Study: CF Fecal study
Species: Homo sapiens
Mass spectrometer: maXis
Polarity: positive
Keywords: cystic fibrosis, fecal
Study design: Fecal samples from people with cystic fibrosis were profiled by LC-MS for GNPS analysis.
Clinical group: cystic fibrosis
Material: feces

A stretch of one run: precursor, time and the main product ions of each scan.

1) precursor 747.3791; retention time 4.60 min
"391.2810","226"|"375.2823","73"|"374.2762","333"|"373.2740","697"|"357.2672","85"|"356.2654","333"|"355.2629","999"|"319.2445","65"|"275.1964","55"|"213.1577","80"

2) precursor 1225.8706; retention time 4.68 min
"819.5886","91"|"818.5864","435"|"817.5844","705"|"799.5710","49"|"391.2845","151"|"374.2778","261"|"373.2753","999"|"356.2676","266"|"355.2646","999"|"337.2527","47"

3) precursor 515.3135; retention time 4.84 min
"515.3140","999"|"513.2977","59"|"437.2404","49"|"399.3195","51"|"335.2186","47"|"162.1092","119"|"144.1017","52"|"135.1170","68"|"107.0845","71"|"103.0733","45"

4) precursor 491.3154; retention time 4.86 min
"491.3143","999"|"489.3117","68"|"371.2903","51"|"312.2243","54"|"311.2603","49"|"311.2241","87"|"227.1807","56"|"209.1873","87"|"161.1004","56"|"130.0892","58"

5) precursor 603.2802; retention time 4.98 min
"304.1328","44"|"303.1318","244"|"302.1575","238"|"301.1544","999"|"300.1404","101"|"299.1381","397"|"285.1221","117"|"273.1579","51"|"243.1089","131"|"146.0943","42"

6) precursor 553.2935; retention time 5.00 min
"553.2937","999"|"502.3313","107"|"274.1057","105"|"239.1242","102"|"187.1504","111"|"145.0989","77"|"142.0739","86"|"133.0965","81"|"119.0859","91"|"105.0698","79"

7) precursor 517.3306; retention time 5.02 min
"517.3309","999"|"514.2864","82"|"422.3278","80"|"337.2310","72"|"172.1114","77"|"162.1152","65"|"159.1160","72"|"135.1148","70"|"130.0843","83"|"107.0875","75"

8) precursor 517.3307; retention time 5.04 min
"517.3295","999"|"337.2368","71"|"253.2147","37"|"235.2059","30"|"217.1969","29"|"175.1462","31"|"162.1116","35"|"130.0858","30"|"109.0992","57"|"95.0878","29"

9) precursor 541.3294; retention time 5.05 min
"541.3302","999"|"367.1571","94"|"349.1501","200"|"251.1824","170"|"203.1102","90"|"162.1119","735"|"144.1005","98"|"133.1045","99"|"131.0833","87"|"129.0678","89"

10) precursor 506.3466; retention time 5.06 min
"506.3476","999"|"504.3302","73"|"469.2773","63"|"429.2832","129"|"344.1359","57"|"300.1653","44"|"272.0773","44"|"147.1154","61"|"144.1027","62"|"143.0867","47"

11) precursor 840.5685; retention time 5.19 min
"840.5682","157"|"819.5844","29"|"449.2874","40"|"433.2822","36"|"432.2804","271"|"431.2782","999"|"374.2774","20"|"356.2660","50"|"355.2633","38"

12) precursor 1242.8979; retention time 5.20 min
"835.6132","372"|"834.6110","739"|"818.5857","131"|"817.5826","233"|"427.3248","153"|"426.3221","669"|"391.2849","124"|"374.2773","200"|"373.2747","999"|"355.2633","420"

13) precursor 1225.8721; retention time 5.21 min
"819.5888","105"|"818.5869","410"|"817.5849","703"|"391.2842","65"|"375.2807","31"|"374.2779","312"|"373.2756","999"|"357.2694","21"|"356.2673","167"|"355.2645","795"

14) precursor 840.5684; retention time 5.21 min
"840.5684","143"|"449.2877","37"|"433.2829","43"|"432.2810","278"|"431.2781","999"|"373.2724","25"|"356.2675","37"|"355.2628","48"

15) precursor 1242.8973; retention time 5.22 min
"835.6104","382"|"834.6069","633"|"817.5808","262"|"431.2775","167"|"427.3246","189"|"426.3210","530"|"391.2843","110"|"374.2758","231"|"373.2737","999"|"355.2627","327"

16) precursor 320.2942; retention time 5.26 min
"320.2940","999"|"301.1792","67"|"283.1651","36"|"247.1766","40"|"203.1036","42"|"202.0989","40"|"165.0903","166"|"137.0520","26"

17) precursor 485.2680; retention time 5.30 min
"485.2694","247"|"483.2654","36"|"427.1918","34"|"426.1938","89"|"324.1593","29"|"164.1176","28"|"163.1162","85"|"162.1123","999"|"103.0391","41"|"102.0912","33"

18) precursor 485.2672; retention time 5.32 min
"485.2681","306"|"482.2959","60"|"429.1927","64"|"426.1949","81"|"357.2813","109"|"174.0951","63"|"163.1571","60"|"163.1177","78"|"162.1124","999"|"103.0370","67"

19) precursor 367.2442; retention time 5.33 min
"367.2442","999"|"310.1824","86"|"236.0353","41"|"132.0098","110"

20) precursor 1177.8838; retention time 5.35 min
"786.5897","62"|"785.5899","99"|"768.5839","57"|"767.5818","92"|"749.5741","84"|"376.2915","53"|"375.2887","178"|"358.2817","296"|"357.2791","999"|"339.2662","61"

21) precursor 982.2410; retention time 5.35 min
"786.6006","105"|"785.5909","72"|"767.5922","67"|"423.3501","98"|"375.2890","166"|"359.2818","92"|"358.2797","391"|"357.2791","999"|"339.2683","99"|"275.2058","69"

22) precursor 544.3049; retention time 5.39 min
"544.3046","238"|"485.2285","85"|"383.1974","26"|"341.1880","77"|"280.1723","37"|"163.1158","74"|"162.1126","999"|"103.0395","23"

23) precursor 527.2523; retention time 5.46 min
"376.1756","143"|"370.0810","175"|"355.2005","111"|"303.1704","241"|"236.0355","199"|"205.0723","163"|"180.1024","384"|"163.1153","185"|"162.1122","999"|"135.0567","219"

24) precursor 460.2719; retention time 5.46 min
"460.2734","999"|"457.3691","103"|"442.3029","72"|"424.3003","58"|"211.1507","88"|"207.1697","53"|"177.0913","88"|"163.1467","54"|"158.0946","150"|"151.0771","82"

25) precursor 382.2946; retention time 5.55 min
"382.2946","753"|"367.3660","999"|"350.3380","234"|"310.1784","273"|"163.1441","94"|"145.0607","134"|"132.0120","141"

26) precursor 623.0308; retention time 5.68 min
"623.0309","851"|"558.0228","568"|"540.9948","416"|"540.0080","530"|"477.9848","999"|"416.9509","590"|"413.9728","420"|"393.9662","700"|"331.9533","700"|"268.9950","409"

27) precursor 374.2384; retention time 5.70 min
"372.3311","55"|"356.2696","72"|"355.2635","175"|"270.2703","122"|"269.2657","999"|"268.2628","603"|"215.1704","38"|"211.2084","41"|"185.1361","41"|"119.0852","39"

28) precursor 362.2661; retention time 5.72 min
"362.2659","999"|"360.1990","42"|"215.1038","35"

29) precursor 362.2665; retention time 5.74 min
"362.2651","999"|"360.2550","100"|"321.2698","50"

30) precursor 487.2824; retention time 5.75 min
"487.2847","245"|"485.3628","77"|"470.3624","58"|"429.2095","77"|"428.2084","192"|"343.1874","122"|"326.1839","60"|"205.1494","65"|"163.1169","154"|"162.1117","999"
